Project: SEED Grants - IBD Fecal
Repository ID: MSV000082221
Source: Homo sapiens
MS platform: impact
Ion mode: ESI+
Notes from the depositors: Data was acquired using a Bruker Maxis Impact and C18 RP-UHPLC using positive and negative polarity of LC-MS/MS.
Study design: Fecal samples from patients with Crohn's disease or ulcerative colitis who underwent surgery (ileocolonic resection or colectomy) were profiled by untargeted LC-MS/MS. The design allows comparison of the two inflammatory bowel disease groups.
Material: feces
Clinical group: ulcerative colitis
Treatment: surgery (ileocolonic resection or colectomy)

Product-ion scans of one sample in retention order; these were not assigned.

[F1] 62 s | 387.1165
387.1161 6
371.1158 4
370.1107 13
370.0756 7
369.1095 70
352.0997 12
352.0638 10
351.0969 100
351.0643 35
333.0536 8
307.1015 7
293.0537 10

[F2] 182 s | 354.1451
338.0851 15
337.0821 52
320.0726 20
319.0712 100
291.0802 3
275.0814 8
247.0851 4
215.1411 5
178.1331 3
150.0497 3
110.0681 5
86.0949 3

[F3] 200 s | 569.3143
569.3146 100
566.2712 2
120.0797 3
110.0718 2

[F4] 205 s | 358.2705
340.1529 42
335.1562 40
321.0487 47
277.0938 44
251.0792 66
233.0696 78
199.1787 39
180.0623 76
162.0544 100
86.0948 96

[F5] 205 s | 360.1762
360.1756 47
358.1609 34
357.6647 38
331.1752 34
180.0655 34
162.0551 100
86.0958 84

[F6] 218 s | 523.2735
523.2748 100
521.2681 17
520.7599 14
520.2645 49
506.1201 4
488.1178 4
476.2415 5
437.2315 5
349.1808 6
305.1503 4
251.0811 6
201.1284 5
133.0818 8
124.0759 4

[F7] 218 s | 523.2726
523.2710 100
521.2604 7
520.7601 17
520.2626 50
506.1118 5
393.2111 7
277.1005 6
233.1672 5
113.0585 5

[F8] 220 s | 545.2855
545.2856 100
543.2814 11
542.7814 32
542.2779 38
520.7650 6
520.2676 4
393.2055 5
349.1863 3
305.1581 4
261.1295 3
251.0781 3
136.0771 3
133.0842 4
89.0594 5

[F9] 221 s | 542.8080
526.1508 46
393.2097 43
349.1850 60
305.1502 44
261.1311 100
215.1364 43
201.1250 36
155.0702 49
133.0849 99
129.1001 38
120.0790 63
111.0417 45
89.0608 39

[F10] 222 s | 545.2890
545.2861 100
542.7807 16
542.2784 29
437.2372 6
393.2094 6
349.1867 5
305.1549 6
287.1444 6
233.0713 5
177.1102 5
136.0745 6
133.0846 5
111.0426 12
89.0583 7

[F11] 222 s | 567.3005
567.2991 100
565.7917 2
565.2909 13
564.7921 28
564.2916 37
542.7812 3
542.2795 4
437.2362 2
393.2103 4
349.1813 2
305.1565 5
180.0997 3
133.0845 6
89.0582 3

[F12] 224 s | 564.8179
542.2738 28
481.2604 25
394.2151 37
393.2089 34
349.1841 27
305.1569 38
217.1047 35
155.0695 27
133.0859 100
89.0595 82

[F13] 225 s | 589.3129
589.3124 100
587.3055 10
586.8035 26
586.3029 39
573.1236 7
564.7852 2
564.2941 3
555.1176 6
437.2471 2
321.1224 2
305.1570 2
261.1296 3
133.0856 4
89.0580 3

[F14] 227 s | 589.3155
589.3102 100
587.3040 9
586.8059 15
586.3018 33
573.1231 7
555.1179 4
437.2336 3
349.1768 3
199.0933 4
177.1128 6
155.0659 4
137.0563 4
133.0847 9
89.0592 7

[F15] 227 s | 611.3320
611.3244 100
609.8201 3
609.3210 8
608.8192 17
608.3157 27
586.8085 1
586.3065 2
481.2589 2
349.1858 2
305.1553 2
261.1313 2
217.1029 2
133.0822 4
89.0591 3

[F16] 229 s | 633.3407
633.3387 100
631.3353 9
630.8320 26
630.3281 31
608.8176 2
608.3110 3
481.2614 2
349.1858 2
343.1664 2
305.1546 2
177.1078 2
155.0693 2
133.0838 5
89.0581 2

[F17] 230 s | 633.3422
633.3385 100
631.8271 2
631.3333 8
630.8315 19
630.3307 27
482.2681 1
481.2638 2
437.2327 3
393.2100 2
349.1840 2
307.0467 2
305.1548 2
137.0574 1
133.0863 3

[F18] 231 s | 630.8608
608.3116 23
525.2920 22
481.2603 21
437.2355 44
393.2111 29
331.1723 21
307.0490 45
305.1571 24
298.0408 68
261.1271 25
229.0501 21
177.1123 39
133.0850 100
89.0585 53

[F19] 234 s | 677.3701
677.3632 100
675.8619 3
675.3566 11
674.8551 19
674.3569 26
569.3197 1
481.2594 3
437.2323 3
393.2108 2
349.1794 2
305.1578 2
261.1278 2
137.0599 2
133.0871 3

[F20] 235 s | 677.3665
677.3636 100
675.8603 3
675.3552 7
674.8555 13
674.3569 18
652.8431 2
481.2666 2
437.2371 2
393.2123 3
349.1824 2
305.1577 3
133.0836 3
111.0427 2
89.0588 4

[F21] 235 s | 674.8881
569.3095 37
525.2826 42
481.2661 42
437.2295 50
393.2108 35
349.1867 36
305.1601 27
261.1331 38
180.1008 37
177.1077 25
136.0396 30
133.0835 100
89.0593 57

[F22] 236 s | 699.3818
699.3778 100
697.8676 2
697.3706 10
696.8691 17
696.3695 18
569.3118 2
525.2861 2
481.2582 2
437.2395 3
393.2099 2
177.1069 2
137.0578 2
133.0834 7
89.0578 3

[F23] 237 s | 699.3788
699.3773 100
697.8743 3
697.3651 6
697.3203 3
696.8741 17
696.3679 25
481.2644 5
437.2348 3
393.2084 5
177.1099 6
155.0681 3
133.0833 12
120.0787 3
89.0572 4

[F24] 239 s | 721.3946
721.3914 100
719.8893 4
719.3859 6
718.8872 21
718.3792 20
697.3653 3
569.3109 3
525.2875 4
481.2555 4
437.2345 6
287.1469 3
213.1219 4
180.1021 3
133.0871 8

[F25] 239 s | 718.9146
393.2047 72
228.1273 62
133.0827 100
89.0607 90

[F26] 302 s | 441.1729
253.1418 18
252.1378 100
224.1039 5
197.1145 5
196.1107 24
195.1157 3
117.0688 6

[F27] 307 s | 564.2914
564.2937 100
562.2449 2
548.2903 1
547.2890 3
546.2801 6
534.7717 1
518.2584 1
490.2935 1
488.2836 1
475.7535 1
335.2373 1

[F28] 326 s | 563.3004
549.2979 15
548.2995 60
530.2872 15
520.2779 13
508.3038 13
491.2990 28
490.2962 100
338.2548 11
337.2531 63
319.2431 16
236.0908 19
227.1435 13
213.1610 12
159.1159 10

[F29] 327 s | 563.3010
549.3077 15
548.2944 100
546.2503 20
531.2899 16
530.2878 20
491.3053 22
490.2950 100
465.2453 16
338.2567 33
337.2556 74
319.2392 14
236.0925 19
227.1431 18
213.1650 14

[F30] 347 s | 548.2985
548.2993 100
546.1104 19
533.2934 5
532.3033 5
529.1097 12
528.1072 40
512.1011 8
511.1007 10
510.0919 50
493.0875 6
492.3194 5
492.0797 14
491.2964 7
338.2590 5

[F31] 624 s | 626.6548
625.0380 9
624.0363 66
623.0339 100
622.0334 6
559.0215 7
542.0128 8
541.0076 13
540.0084 4
478.9930 8
477.9886 4
476.9966 5
416.9693 6
393.9706 5
190.9007 13

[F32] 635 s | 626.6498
625.0329 9
624.0331 70
623.0332 100
622.0287 10
559.0205 6
542.0104 6
541.0079 15
540.0110 4
478.9940 6
415.9691 4
413.9797 4
394.9690 4
289.9477 4
190.9013 4
